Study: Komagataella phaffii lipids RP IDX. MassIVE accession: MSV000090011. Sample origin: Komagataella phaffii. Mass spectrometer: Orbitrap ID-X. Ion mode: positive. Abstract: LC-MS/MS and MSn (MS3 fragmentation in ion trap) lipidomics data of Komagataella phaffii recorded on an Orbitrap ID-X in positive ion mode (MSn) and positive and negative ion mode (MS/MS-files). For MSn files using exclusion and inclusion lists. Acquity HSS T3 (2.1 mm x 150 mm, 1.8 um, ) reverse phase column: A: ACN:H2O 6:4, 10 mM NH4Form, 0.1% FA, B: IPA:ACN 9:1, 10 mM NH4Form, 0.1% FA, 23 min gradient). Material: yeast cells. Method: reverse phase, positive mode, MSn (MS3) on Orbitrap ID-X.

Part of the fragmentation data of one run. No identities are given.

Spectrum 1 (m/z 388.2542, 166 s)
strong (>30%): 371.2140 133.0430 129.0070
medium (5-30%): 372.0760 322.6610 259.2310 240.7950 147.0180 111.0091 89.0310

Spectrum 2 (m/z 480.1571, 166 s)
strong (>30%): 371.1390 355.0331 299.0471 297.0131 281.0410 223.0341
medium (5-30%): 284.9780 225.1100 166.9750 148.9651

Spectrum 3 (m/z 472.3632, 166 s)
strong (>30%): 455.3951 315.1190 305.3280
medium (5-30%): 455.0820 426.8780 336.0290 261.1310 165.2000 133.1540 86.9740

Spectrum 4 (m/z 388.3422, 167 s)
strong (>30%): 147.0240 128.9750 110.9410
medium (5-30%): 371.1251 327.2951 286.9020 259.0920 177.0931 133.1490 89.0320

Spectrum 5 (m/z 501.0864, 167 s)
strong (>30%): 501.0910
weak (<5%): 422.7860 382.1100 374.6610 285.0150 253.1460 90.9711

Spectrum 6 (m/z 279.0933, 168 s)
strong (>30%): 251.0720 222.9391 218.9430 165.0280 149.0170 80.8790
medium (5-30%): 201.1100 194.8830 178.9290 87.0341

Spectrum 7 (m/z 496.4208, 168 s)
strong (>30%): 496.4200 283.1250
medium (5-30%): 478.3060 451.8330 292.9140 271.1240 246.8750 184.0150 176.9250 89.0631

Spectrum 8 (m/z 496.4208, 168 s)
strong (>30%): 479.3850 478.4650 451.3990 283.1841
medium (5-30%): 429.0440 428.7030 408.3860 328.0991 326.9651 184.0900

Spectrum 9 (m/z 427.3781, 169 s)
strong (>30%): 271.1340
medium (5-30%): 411.3911 340.8810 302.0901 301.2480 246.7580 223.0241 165.0590 121.0021 89.0730

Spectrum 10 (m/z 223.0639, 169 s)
strong (>30%): 204.9790 195.0331 164.9330 149.0101 141.0281 133.0380 89.0880 73.0120
medium (5-30%): 209.0650 103.0970

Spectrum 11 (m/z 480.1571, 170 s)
strong (>30%): 355.0421 299.0080 297.0690 281.0370 223.0340
medium (5-30%): 463.2821 370.9750 224.9630 167.1430 149.0130

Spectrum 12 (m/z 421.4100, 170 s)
strong (>30%): 133.1060 88.9451 85.0790 71.0251
medium (5-30%): 177.1841 97.0690 68.9890
weak (<5%): 86.9970 73.0761
